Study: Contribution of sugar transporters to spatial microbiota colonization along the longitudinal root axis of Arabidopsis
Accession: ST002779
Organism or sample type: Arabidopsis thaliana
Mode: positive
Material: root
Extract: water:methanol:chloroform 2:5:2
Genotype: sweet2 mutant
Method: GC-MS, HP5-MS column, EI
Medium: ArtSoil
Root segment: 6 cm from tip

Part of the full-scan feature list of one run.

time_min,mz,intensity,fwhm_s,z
14.60,116.0,9.3e3,2,-
14.60,191.1,8.3e3,3,1
14.60,132.0,8.0e3,2,-
14.60,259.1,7.8e3,2,-
14.60,101.0,7.5e3,2,-
14.60,277.1,6.4e3,3,1
14.60,102.0,5.5e3,2,-
14.60,203.0,5.5e3,2,-
14.60,115.0,5.4e3,2,-
14.60,158.0,5.4e3,2,-
14.60,175.1,5.1e3,2,-
14.60,242.1,4.9e3,2,-
14.60,335.1,4.9e3,2,1
14.60,288.1,4.8e3,2,-
14.60,318.1,4.7e3,2,-
14.60,86.0,4.4e3,2,-
14.60,260.1,4.2e3,2,-
14.60,84.0,3.8e3,2,-
14.60,257.1,3.7e3,2,-
14.60,315.1,3.6e3,2,-
14.60,231.0,3.4e3,2,-
14.60,216.1,3.3e3,1,-
14.60,329.1,3.2e3,2,-
14.60,303.1,3.0e3,2,-
14.60,314.1,2.8e3,2,-
14.60,200.0,2.8e3,2,-
14.60,198.0,2.4e3,2,-
14.60,285.0,2.3e3,2,-
14.60,214.0,2.0e3,2,-
14.60,269.0,1.8e3,2,-
14.60,450.1,1.8e3,1,-
14.60,445.2,1.6e3,1,-
14.60,176.0,1.5e3,2,-
14.60,273.1,1.4e3,2,-
14.60,246.1,5.5e3,2,-
14.60,114.0,2.8e3,2,-
14.60,289.1,1.9e3,2,-
14.60,213.0,1.4e3,2,-
14.60,264.0,1.8e3,2,-
14.61,364.2,3.7e3,2,-
14.64,403.2,5.9e3,2,1
14.64,503.3,5.3e3,2,1
14.64,505.2,1.8e3,2,-
14.64,314.0,1.5e3,1,-
14.65,160.0,2.2e3,3,-
14.66,299.2,1.7e3,2,-
14.67,271.0,1.4e3,3,-
14.68,231.1,5.8e3,2,-
14.68,203.1,5.0e3,2,-
14.68,169.0,2.7e3,3,-
14.68,345.1,2.3e3,2,-
14.68,265.0,1.6e3,2,-
14.68,422.2,1.5e3,1,1
14.68,305.1,5.5e3,2,-
14.68,291.1,3.4e3,2,-
14.68,435.2,3.2e3,2,1
14.68,317.1,2.7e3,2,-
14.68,361.1,2.5e3,2,1
14.68,393.1,1.7e3,2,-
14.69,379.2,1.6e3,2,1
14.70,295.1,5.8e3,2,1
14.74,347.1,1.8e3,3,-
14.74,267.0,1.4e3,2,-
14.74,85.0,4.2e3,3,-
14.74,80.0,2.5e3,3,-
14.74,97.9,2.2e3,3,-
14.74,272.0,2.1e3,2,-
14.74,254.0,2.1e3,2,-
14.75,83.1,1.1e4,2,-
14.75,113.0,5.9e3,2,-
14.75,169.1,5.8e3,2,-
14.75,87.0,5.1e3,2,-
14.75,188.0,4.9e3,3,-
14.75,99.0,4.9e3,2,-
14.75,70.0,4.1e3,3,-
14.75,261.1,3.7e3,2,-
14.75,84.0,3.5e3,3,-
14.75,359.1,3.5e3,2,-
14.75,152.0,3.2e3,2,-
14.75,342.1,2.9e3,2,-
14.75,168.0,2.9e3,2,-
14.75,286.1,2.9e3,2,-
14.75,154.0,2.6e3,2,-
14.75,433.2,2.4e3,2,-
14.75,111.0,2.2e3,3,-
14.75,258.1,2.1e3,2,-
14.75,185.0,1.9e3,2,-
14.75,68.0,1.8e3,2,-
14.75,184.0,1.7e3,3,-
14.75,314.0,1.5e3,2,-
14.75,142.0,1.1e4,2,-
14.75,332.1,1.1e4,2,-
14.75,466.2,1.1e4,2,1
14.75,128.1,1.1e4,2,-
14.75,215.1,1.0e4,2,-
14.75,279.1,1.0e4,2,1
14.75,116.1,1.0e4,2,-
14.75,115.0,9.8e3,2,-
14.75,202.1,9.6e3,2,-
14.75,247.1,9.5e3,2,-
14.75,132.1,9.1e3,2,-
14.75,245.1,8.7e3,2,-
14.75,302.1,8.5e3,2,-
14.75,256.1,8.4e3,2,-
14.75,333.1,8.1e3,2,-
14.75,265.1,8.0e3,2,1
14.75,268.1,7.8e3,2,-
14.75,270.1,7.0e3,2,-
14.75,235.1,6.8e3,2,-
14.75,331.1,6.7e3,2,-
14.75,242.1,6.6e3,2,-
14.75,345.2,6.5e3,2,-
14.75,358.2,6.4e3,2,-
14.75,88.0,5.2e3,2,-
14.75,187.0,5.2e3,2,-
14.75,209.0,4.9e3,2,-
14.75,200.0,4.6e3,2,-
14.75,214.0,4.6e3,2,-
14.75,170.0,4.3e3,2,-
14.75,151.0,3.9e3,2,-
14.75,303.1,3.5e3,2,-
14.75,389.2,3.5e3,2,-
14.75,290.1,3.5e3,2,-
14.75,67.0,3.5e3,3,-
14.75,316.1,3.3e3,2,-
14.75,432.2,3.3e3,2,-
14.75,155.0,3.1e3,3,-
14.75,257.1,3.1e3,2,-
14.75,61.0,2.9e3,3,-
14.75,171.0,2.9e3,3,-
14.75,391.2,2.9e3,2,-
14.75,434.2,2.8e3,2,1
14.75,97.0,2.8e3,3,-
14.75,196.0,2.8e3,2,-
14.75,236.0,2.7e3,2,-
14.75,112.0,2.3e3,2,-
14.75,480.2,2.3e3,2,-
14.75,328.1,2.2e3,2,-
14.75,393.1,2.2e3,2,-
14.75,81.0,2.1e3,2,-
14.75,180.0,2.1e3,2,-
14.75,350.1,2.0e3,2,-
14.75,110.0,1.9e3,2,-
14.75,182.0,1.9e3,2,-
14.75,249.0,1.8e3,3,-
14.75,379.1,1.8e3,2,1
14.75,288.0,1.7e3,2,-
14.75,423.1,1.7e3,2,-
14.75,273.1,1.6e3,3,-
14.75,523.2,1.5e3,2,-
14.75,289.0,1.5e3,2,-
14.75,381.1,1.5e3,2,1
14.75,351.1,1.4e3,2,-
14.75,392.1,1.4e3,2,-
14.75,253.0,1.4e3,2,-
14.75,348.1,1.4e3,2,1
14.75,344.1,1.0e4,2,-
14.75,464.2,9.9e3,2,1
14.75,174.0,7.0e3,2,-
14.75,260.1,6.1e3,2,-
14.75,390.2,6.0e3,2,-
14.75,82.0,5.6e3,2,-
14.75,228.1,5.5e3,2,-
14.75,448.2,5.2e3,2,1
14.75,304.1,5.1e3,2,-
14.75,259.1,5.0e3,2,-
14.75,330.1,4.7e3,2,-
14.75,240.1,4.4e3,2,-
14.75,86.0,4.3e3,3,-
14.75,336.1,4.3e3,2,1
14.75,334.1,4.1e3,2,-
14.75,141.0,4.0e3,2,-
14.75,554.3,3.6e3,2,1
14.75,422.2,3.6e3,2,-
14.75,317.1,3.6e3,2,-
14.75,248.1,3.5e3,2,-
14.75,346.1,3.0e3,2,-
14.75,198.0,3.0e3,2,-
14.75,360.2,2.9e3,2,1
14.75,271.1,2.9e3,2,-
14.75,241.1,2.8e3,3,-
14.75,335.1,2.1e3,2,-
14.75,140.0,2.0e3,2,-
14.75,107.0,1.9e3,3,-
14.75,237.0,1.8e3,2,-
14.75,405.1,1.6e3,3,-
14.75,421.2,1.3e3,2,-
14.75,120.9,1.3e3,2,-
14.76,315.1,2.0e3,2,-
14.76,420.2,1.8e3,2,-
14.76,153.0,1.3e3,2,-
14.80,228.1,1.9e3,2,-
14.80,317.2,8.9e3,2,1
14.80,156.1,8.0e3,2,-
14.80,200.0,2.1e3,1,-
14.80,140.0,1.8e3,2,-
14.80,313.2,1.5e3,2,-
14.81,188.0,4.0e3,2,-
14.81,518.2,2.6e3,1,1
14.81,428.1,1.6e3,2,-
